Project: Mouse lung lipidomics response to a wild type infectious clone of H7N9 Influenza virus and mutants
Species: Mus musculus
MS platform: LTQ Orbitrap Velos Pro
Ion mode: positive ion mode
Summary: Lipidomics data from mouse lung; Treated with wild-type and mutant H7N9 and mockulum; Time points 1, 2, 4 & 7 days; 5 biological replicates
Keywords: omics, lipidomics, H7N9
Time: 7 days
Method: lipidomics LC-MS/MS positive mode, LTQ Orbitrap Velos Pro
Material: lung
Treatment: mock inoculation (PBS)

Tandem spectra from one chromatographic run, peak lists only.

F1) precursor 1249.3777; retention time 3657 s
281.1455	430
296.2291	227
340.9672	515
342.0657	515
355.1608	999
357.1479	401
370.9944	422
372.1196	192
416.0425	161
429.0742	918
430.0822	694
431.1459	400
503.1494	408
727.2986	250
949.4489	176
964.0454	271
1171.1744	255
1187.3503	972

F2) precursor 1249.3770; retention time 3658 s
282.0217	101
324.9819	99
341.0387	149
355.1096	999
356.0504	196
371.1787	290
429.1179	722
430.1555	486
445.0854	182
446.1939	94
503.1908	262
504.1097	245
519.1601	115
725.8568	65
1170.4392	68
1185.1732	70
1186.3561	339
1213.9755	97

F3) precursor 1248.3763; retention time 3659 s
267.0164	184
281.0636	382
325.1794	96
340.9572	289
355.0302	506
371.0889	178
429.0648	999
445.2440	177
503.1752	456
519.2276	84
577.2152	53
649.0635	49
873.3745	79
940.3682	101
1183.9766	141
1185.1470	583

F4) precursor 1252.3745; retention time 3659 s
282.0886	334
342.1892	194
343.0325	300
354.9912	526
357.1285	616
371.2938	197
372.1646	252
429.0749	647
431.0919	999
445.2142	196
447.3746	188
504.1832	390
505.2073	850
577.2633	203
951.1122	559
1188.2035	524
1189.1873	593
1190.0140	212

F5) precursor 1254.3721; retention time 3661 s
267.9694	227
281.1328	330
282.9982	181
329.0323	287
341.0155	240
344.0188	356
355.1160	304
356.0515	257
358.1059	215
429.1633	177
430.1383	424
431.0981	296
433.2192	359
503.2343	209
505.1765	387
506.0752	205
1190.5826	302
1191.4087	999

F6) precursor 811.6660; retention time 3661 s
184.0198	560
627.5835	148
628.6075	133
751.5802	999
752.5835	785
793.6953	102

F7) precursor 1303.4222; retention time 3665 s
681.7236	590
703.4852	381
808.1569	243
859.6725	213
869.8728	999
949.5713	361
966.9086	625
978.7317	213
980.9824	509
995.6307	733
996.8069	824
1052.2462	197
1141.9050	392
1180.3398	204
1244.2482	487
1273.5834	755
1285.9972	590
1288.2456	272

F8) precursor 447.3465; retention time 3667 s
85.1034	170
99.0834	157
141.0684	658
148.9606	48
289.0651	999
307.1392	294
431.0720	261

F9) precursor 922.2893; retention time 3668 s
267.1573	227
281.1647	130
305.9113	147
341.0898	234
355.1768	550
371.1403	932
429.2668	540
445.2587	678
519.1382	290
782.6619	249
784.7076	144
810.7406	190
811.7328	432
827.6520	118
837.6698	999
862.6816	254
903.9200	187
904.7709	360

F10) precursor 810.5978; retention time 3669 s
184.0146	51
627.6018	185
750.9355	117
751.5758	999
752.4189	43

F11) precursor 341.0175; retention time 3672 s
95.1273	44
123.1263	76
249.3005	51
266.3294	40
267.2719	148
280.3424	39
281.2452	71
285.3315	250
295.2900	38
299.0548	38
322.3023	73
323.2556	158
324.9971	999
325.9814	99

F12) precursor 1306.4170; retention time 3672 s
319.2976	245
327.2884	296
624.3901	396
712.2672	597
810.6227	714
966.0857	236
998.9526	509
999.9573	222
1010.2102	358
1010.9484	284
1016.0522	395
1023.3475	306
1100.6227	221
1107.7756	438
1200.6412	234
1260.6406	416
1262.3226	505
1288.3035	999

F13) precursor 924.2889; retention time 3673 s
341.1498	200
355.1154	249
356.8077	290
371.1224	225
372.0651	123
373.1578	161
429.0576	150
431.1574	130
445.1746	126
447.2022	124
641.8328	127
740.7603	135
775.3807	175
784.6686	999
805.8009	116
864.6158	309
906.0345	345
906.7599	290

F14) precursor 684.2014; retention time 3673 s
147.0657	38
149.0450	521
167.0555	126
221.0844	401
223.0638	72
225.0431	428
239.0950	212
266.9992	56
281.0515	168
285.0099	406
299.0620	223
324.9863	111
341.0182	591
342.9977	53
355.0701	262
359.0290	999
400.9850	146
418.9957	78

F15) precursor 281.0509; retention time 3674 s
97.1169	35
123.1043	105
149.0654	44
165.0635	51
181.1138	34
185.1525	38
193.1272	57
205.0054	40
221.1994	143
224.2021	60
225.1652	92
235.2830	152
237.1265	40
245.1794	222
249.1831	55
253.2025	62
263.1770	999
264.2076	100

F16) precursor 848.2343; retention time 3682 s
207.0175	85
237.0559	999
266.9896	32
311.1031	144
340.9888	41
355.0695	134
371.0782	116
385.1756	61
429.0930	84
445.1242	135
459.1447	71
533.1586	52
707.6799	73
788.6738	117
789.7618	63

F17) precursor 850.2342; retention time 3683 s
184.0733	75
223.0634	62
237.0794	999
238.0801	242
239.0760	225
311.0983	35

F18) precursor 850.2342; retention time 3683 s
207.0026	106
237.0114	999
238.0055	334
239.0100	289
311.1332	114
355.0818	107
357.1382	104
371.0214	98
372.1028	63
373.1170	65
431.0818	56
445.1076	80
447.1608	64
546.4789	61
708.6758	107
709.6680	156
790.6395	113
791.5980	67

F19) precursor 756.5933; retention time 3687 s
337.2706	77
364.2420	193
365.2934	130
367.3111	175
390.2888	650
392.2762	402
393.3115	91
418.3060	47
420.3121	388
573.5189	144
615.6077	96
696.5437	38
697.5033	999
698.2491	38
738.6196	235

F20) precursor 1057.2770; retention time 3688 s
250.9799	123
266.9161	221
281.0708	324
282.0109	165
325.0245	190
340.9992	634
342.0200	314
355.0714	999
356.1202	535
371.0627	820
372.1086	458
429.0615	582
430.0980	180
445.1121	516
446.1014	584
504.1775	125
520.2202	129
1039.1129	165

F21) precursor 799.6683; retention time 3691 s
184.0295	999
658.7397	135
739.6462	31
756.6008	32
781.7572	236

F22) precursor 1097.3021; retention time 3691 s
416.2889	192
485.4632	127
576.4237	175
698.2544	230
700.1738	228
754.7993	251
757.8181	179
810.7583	145
883.8774	187
895.8688	134
932.6899	155
1012.7816	294
1038.8969	136
1051.1864	183
1053.8427	185
1078.9965	456
1079.8682	999
1080.9211	128

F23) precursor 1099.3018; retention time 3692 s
559.8189	353
740.6404	256
756.6980	248
782.8540	266
810.7299	573
839.8420	344
884.8711	278
942.0331	252
995.0509	334
1010.9347	295
1014.7445	407
1037.1868	306
1045.9669	246
1052.9381	643
1064.3688	318
1081.2468	600
1082.0580	999
1082.7899	267

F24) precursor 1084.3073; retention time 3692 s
267.0046	300
341.1045	235
355.1183	283
356.1826	591
357.1474	262
372.1996	369
429.0515	407
430.1221	259
445.1481	506
446.2086	790
503.7324	375
832.2986	260
965.2198	349
997.4602	274
1003.6602	276
1024.8564	242
1066.9879	999
1067.8394	764

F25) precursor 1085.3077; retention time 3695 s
267.0304	152
281.0776	271
355.1478	446
356.1051	408
371.1584	188
372.1923	136
429.1632	376
430.1920	153
431.0682	124
503.1325	274
504.1978	358
1022.4016	117
1028.8934	134
1036.7198	138
1037.8096	607
1038.4254	999
1052.4454	283
1068.9491	458

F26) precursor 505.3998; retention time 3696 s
281.1047	381
282.1591	194
283.1632	332
343.1398	118
375.3818	85
403.2097	88
416.4250	74
417.2023	233
445.4442	129
447.3277	164
459.4744	99
460.3663	471
469.4362	96
486.6645	96
487.5058	999
488.3841	89
489.1407	83
497.0290	132

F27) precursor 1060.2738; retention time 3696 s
280.9708	442
355.1902	702
357.1111	999
371.0995	902
372.1261	628
373.1030	504
375.1061	528
430.1491	414
431.0289	575
432.1924	440
445.1083	654
446.1783	841
447.1456	478
448.2500	390
521.2046	649
999.7792	379
1042.1277	675
1042.8615	414

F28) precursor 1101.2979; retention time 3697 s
429.0528	439
445.1993	607
506.6107	580
521.6989	358
677.5524	623
768.7362	396
775.6140	731
851.7311	363
902.6384	413
1002.7931	392
1015.0039	530
1038.1001	435
1040.9235	753
1041.9514	470
1056.1626	804
1069.7544	372
1082.9269	999
1083.9741	916

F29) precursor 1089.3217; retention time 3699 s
281.1162	113
282.1062	61
283.0876	57
341.0728	70
355.1074	295
356.0822	145
357.1315	161
429.1340	114
430.1422	122
431.1628	160
432.1460	88
503.1801	80
504.1714	85
505.1934	66
579.1805	93
1039.3097	195
1040.3154	999
1054.3331	307

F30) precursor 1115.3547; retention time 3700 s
281.0398	747
283.0411	194
341.0993	401
355.0998	999
356.1528	681
357.0892	746
372.1547	190
373.1252	243
429.2316	542
430.1497	424
431.0920	713
446.2097	184
447.2345	260
503.1735	660
504.2060	515
505.1417	520
1039.1071	748
1053.3596	511

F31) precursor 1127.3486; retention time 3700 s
436.9337	321
495.4725	240
591.6723	245
637.4803	261
714.1320	300
763.0177	239
772.1248	229
779.6926	245
788.2070	339
860.1443	685
907.3513	311
913.8350	236
939.4718	254
966.8875	504
1073.7969	296
1082.1617	267
1109.0585	731
1110.0568	999

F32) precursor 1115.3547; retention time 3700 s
266.8699	86
281.0431	402
282.0535	155
340.9588	167
342.0629	151
355.1384	999
356.0840	634
371.1606	101
429.1180	490
430.1268	294
445.1456	96
503.1850	340
504.0877	284
578.1809	68
1022.2894	69
1037.1978	103
1038.2589	480
1052.2932	457

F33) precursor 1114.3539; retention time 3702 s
266.9981	147
280.9778	280
325.0069	57
341.0635	221
355.0519	999
371.1815	161
415.0682	54
429.1534	591
445.1453	193
501.9451	40
503.0897	437
577.0953	176
799.1791	61
829.3387	42
1021.4858	41
1036.6943	79
1037.3722	245
1051.3339	255

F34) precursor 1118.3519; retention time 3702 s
266.9763	304
281.1972	468
342.0482	547
355.1305	779
356.0649	699
357.1385	560
429.1271	386
430.0884	399
431.2103	740
432.0176	366
504.0902	379
505.1818	999
614.6330	410
632.7689	846
956.8479	391
1041.3712	758
1055.4049	939
1100.9946	313

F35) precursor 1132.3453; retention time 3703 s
341.0282	459
450.4244	420
563.4344	416
766.8754	369
784.7114	455
789.9753	425
792.3672	473
796.7289	999
810.7034	540
811.6851	437
821.7400	415
822.9979	494
849.1412	782
918.6772	374
1047.8907	450
1095.7606	986
1114.9263	483
1117.5812	712

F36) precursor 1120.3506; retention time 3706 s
355.1039	430
357.0595	502
358.1260	403
359.0693	227
432.1956	236
504.0756	245
506.1508	389
523.2196	222
580.2944	229
614.8104	341
632.7526	286
633.7958	509
634.7738	503
957.9175	458
1043.1614	999
1057.2299	495
1102.0038	217
1103.0846	247

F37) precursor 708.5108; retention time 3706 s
184.0735	142
439.2046	58
495.2665	767
551.3287	999
607.3917	524
663.4531	99

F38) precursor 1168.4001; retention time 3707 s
586.6816	214
691.7418	214
770.7599	235
772.3817	241
811.8655	344
835.9620	766
846.5641	219
911.0332	287
1069.9049	223
1095.8307	326
1104.5830	221
1109.3370	784
1110.2563	221
1110.9125	392
1112.1212	580
1124.1057	496
1151.2590	748
1152.0244	999

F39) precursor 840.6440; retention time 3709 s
184.0315	549
655.6335	999
779.7096	35
780.6897	138
781.6906	50
782.7430	44
793.6403	42

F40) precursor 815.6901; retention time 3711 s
183.9991	999
184.9704	177
185.9631	49
796.7472	78
797.7000	180

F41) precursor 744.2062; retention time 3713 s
149.0450	330
167.0556	71
184.0734	999
221.0845	243
225.0430	155
239.0952	127
281.0516	515
299.0622	680
339.2900	67
341.0184	278
344.9768	74
355.0704	360
359.0291	460
367.3214	145
415.0373	407
429.0893	221
503.1082	82
603.5342	90

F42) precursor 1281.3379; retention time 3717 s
267.2701	252
281.9899	277
341.0695	401
355.0468	963
356.0367	449
371.0008	253
373.1494	334
400.9905	330
415.1654	472
429.1489	935
490.1357	260
549.1109	314
563.1462	999
564.1614	537
565.1278	299
639.2855	273
729.2407	345
1247.2501	474

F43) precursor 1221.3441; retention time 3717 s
476.2235	343
723.2752	256
725.8043	324
810.9580	259
860.1324	219
969.0502	505
979.2327	242
1039.0449	226
1061.4271	303
1077.0688	304
1128.1493	312
1135.1554	454
1137.8950	560
1162.2845	222
1180.2224	260
1187.0487	999
1204.1772	237
1205.2881	536

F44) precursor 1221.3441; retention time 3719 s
413.4338	643
627.0562	549
695.8461	999
788.1711	565
835.1583	688
905.8160	630
906.9025	804
964.0325	461
976.8623	493
990.0359	653
1106.2561	699
1132.9640	575
1140.2212	537
1165.2406	475
1177.2998	524
1184.7263	526
1203.2181	818
1204.0957	888

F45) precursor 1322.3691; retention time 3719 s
283.1533	417
613.8719	378
810.7235	598
836.7692	415
840.1165	626
871.8920	352
913.7377	346
936.4740	424
999.5731	448
1118.7563	701
1139.9784	409
1155.8254	392
1210.0070	322
1242.1588	346
1260.8275	417
1267.0018	356
1292.4175	999
1305.4246	832

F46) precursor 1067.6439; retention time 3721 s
99.9398	58
787.3318	166
843.3958	852
899.4582	999
955.5207	953
1011.5823	164

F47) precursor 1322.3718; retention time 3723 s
605.2673	195
633.4028	187
792.8647	175
825.6184	159
956.8989	174
967.3679	189
981.2314	207
982.9744	200
1017.5681	279
1026.0066	254
1119.9589	354
1159.9825	277
1258.0253	297
1262.1907	999
1279.8778	184
1292.8955	243
1304.0189	195
1305.0613	236

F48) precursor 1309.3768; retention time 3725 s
325.0382	311
325.9318	267
340.9855	254
355.0735	386
400.9824	329
429.1678	999
430.1724	312
431.1293	381
445.1635	355
489.2635	276
503.0275	287
563.1344	586
564.1267	301
565.0850	787
713.2422	412
1054.6663	249
1109.4004	360
1247.2056	470

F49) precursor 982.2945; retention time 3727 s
250.9644	65
266.9484	199
281.0190	389
325.0159	63
341.0528	406
355.0847	698
371.0545	549
429.0738	498
431.1433	65
445.0487	531
503.0883	76
519.1831	139
776.7169	89
777.6729	86
835.8076	933
836.6880	999
963.8810	132
964.8049	277

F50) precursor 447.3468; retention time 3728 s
85.0956	178
99.1186	140
141.0291	666
148.9510	50
289.0759	999
307.1827	301
431.1047	34

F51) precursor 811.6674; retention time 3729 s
184.0166	231
627.6542	67
628.6196	60
630.7419	34
631.6961	39
751.0217	116
751.6826	999
752.5724	554
793.6843	47

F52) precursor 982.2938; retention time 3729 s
267.0390	262
341.0366	317
342.0289	277
355.1575	423
356.0845	397
371.0100	399
373.1766	426
429.2048	267
431.0033	439
433.3083	999
434.1960	253
445.1456	535
446.2233	394
447.3202	312
521.2645	243
924.0327	341
965.9738	379
966.8051	391

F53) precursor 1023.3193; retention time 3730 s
369.2230	172
416.9778	180
509.4313	198
810.7383	154
835.7717	736
836.7635	365
838.0839	157
862.8251	466
873.9612	160
905.6292	157
950.0865	172
963.8788	181
965.0933	282
979.9785	262
994.4115	346
995.7452	198
1006.1423	634
1006.8901	999

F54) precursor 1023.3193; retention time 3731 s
415.4901	213
428.9567	110
821.9537	114
826.6154	143
835.8828	999
836.8057	351
837.7051	132
862.7930	114
882.1049	150
887.8641	151
908.9750	163
938.7057	350
941.5990	121
963.5604	542
964.9476	163
979.7179	152
1005.0536	384
1006.1069	796

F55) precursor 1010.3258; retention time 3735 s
120.9662	44
195.0022	41
313.2735	139
415.2215	70
433.2330	999
434.2358	195
461.2603	36
577.5140	69
599.5009	31

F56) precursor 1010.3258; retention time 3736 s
313.2010	46
415.3005	41
433.2279	999
434.2014	159
459.2831	90
697.6151	57
698.5854	37
991.8539	82
992.8098	114

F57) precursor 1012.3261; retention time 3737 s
433.2914	34
434.2137	41
731.5842	103
900.5844	101
955.6844	150
956.5983	999
993.9828	42

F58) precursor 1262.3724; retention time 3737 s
357.2354	55
495.5201	202
733.5867	31
765.8131	37
769.4287	999
825.9607	46
851.7606	33
886.9031	43
1021.8914	35
1089.6608	42
1176.8347	42
1181.6580	51
1189.9041	33
1198.9279	39
1203.2607	57
1233.2429	31

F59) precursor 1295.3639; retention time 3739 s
267.0046	86
326.9807	110
341.1052	192
355.0464	374
356.1133	129
415.0226	130
430.0193	421
446.2481	38
503.1255	214
519.2180	241
578.1252	204
1260.1124	999

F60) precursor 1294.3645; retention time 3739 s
265.1425	54
280.9720	38
355.2465	195
429.1538	97
445.2487	104
503.1944	264
577.3456	43
788.2639	33
815.0879	45
1258.6528	220
1259.4264	999

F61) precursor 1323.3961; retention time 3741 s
281.0575	323
281.9355	206
325.0315	249
341.0968	419
355.2365	821
356.1183	758
357.9540	239
370.0958	151
416.1932	190
429.0899	516
503.1433	284
505.2171	541
577.2377	178
594.3771	276
651.1896	143
1260.2585	260
1261.6013	999
1262.3925	838

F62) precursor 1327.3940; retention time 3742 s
341.7472	219
355.1545	215
356.1373	286
357.0817	425
358.1169	405
372.0897	235
422.0444	215
429.0049	228
430.0934	308
431.2158	668
504.2434	455
505.2501	608
507.1205	202
726.2500	275
1248.2590	306
1262.9591	768
1264.4352	999
1327.4066	360

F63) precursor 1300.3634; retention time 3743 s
1265.2771	999

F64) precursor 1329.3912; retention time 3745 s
282.0402	162
355.2511	297
356.1265	284
357.1204	234
358.1363	148
359.1085	160
372.2113	151
429.2360	200
430.4879	167
431.1701	196
432.1911	301
446.3336	134
449.3877	192
504.0595	163
743.7228	132
1250.2653	159
1265.7828	266
1266.4532	999

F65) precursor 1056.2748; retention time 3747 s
251.0071	116
267.0526	291
268.0000	143
281.0615	340
282.0436	97
341.0414	388
341.9908	292
355.1218	765
356.0445	591
371.0976	999
372.0684	555
429.1616	340
430.1089	245
445.2246	643
446.0994	689
504.1460	98
519.1481	128
520.0623	123

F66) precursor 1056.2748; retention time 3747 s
248.9788	55
250.9692	81
265.0065	39
266.9564	307
281.0345	382
325.1041	113
341.0294	400
355.0679	999
371.1196	968
415.0656	39
429.1207	507
445.1456	738
503.1064	142
519.1881	181

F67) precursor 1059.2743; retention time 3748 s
267.0572	657
281.0665	536
341.0557	532
343.1098	420
355.1008	999
356.0728	907
357.1619	613
371.1572	915
372.2102	856
373.2027	687
429.2263	520
430.0954	470
431.1511	508
432.1272	422
445.1233	553
446.2260	591
447.1921	580
520.1921	367

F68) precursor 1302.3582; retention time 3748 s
1267.5267	5
1302.3705	999

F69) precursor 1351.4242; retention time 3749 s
325.0218	226
355.1349	751
415.1127	358
421.3513	273
474.2036	190
476.1898	325
489.1139	281
740.8749	320
826.9110	298
1039.7050	319
1128.2863	280
1170.9509	273
1192.0392	205
1283.0703	537
1293.1744	433
1294.2449	285
1335.1989	999
1335.8870	215

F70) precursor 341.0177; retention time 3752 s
83.1021	51
95.1317	101
97.1005	49
123.1590	63
165.2119	60
249.3013	46
266.3312	32
267.2201	162
281.2394	81
283.2178	38
285.2929	247
295.2971	46
296.2730	34
299.2766	72
322.3556	63
323.2677	140
324.9849	999
325.9795	224

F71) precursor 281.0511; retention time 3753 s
123.1137	78
137.1130	49
150.0618	39
179.0230	48
181.1342	37
183.1130	47
205.1960	60
209.1462	50
221.1808	70
223.1803	68
224.1699	61
235.1437	178
245.2137	208
249.0456	38
253.1757	34
263.1682	999
264.2928	47
265.1611	48

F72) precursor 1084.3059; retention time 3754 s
264.8915	147
267.1841	206
281.2531	352
325.3192	211
355.1781	999
371.1089	144
429.1393	366
445.1331	250
446.1429	305
459.2548	223
603.9073	258
624.9896	208
664.7942	171
728.7346	155
845.1458	153
923.4470	164
978.5653	241
1067.7772	350

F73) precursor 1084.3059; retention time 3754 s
267.0032	276
281.0947	265
325.1382	145
327.0585	135
341.1872	289
355.1395	999
371.2256	965
429.1363	349
445.2450	483
519.2474	113
599.7905	137
801.2672	115
828.9631	102
915.0754	109
996.0204	157
1027.7754	119
1049.1538	111
1066.1099	360

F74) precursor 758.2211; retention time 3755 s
147.0659	43
149.0452	720
167.0557	165
184.0736	298
221.0849	427
225.0434	336
239.0954	206
281.0518	723
285.0103	184
299.0625	999
326.9662	70
341.0188	458
344.9772	234
355.0708	393
359.0295	730
415.0377	471
429.0899	105
475.0043	54
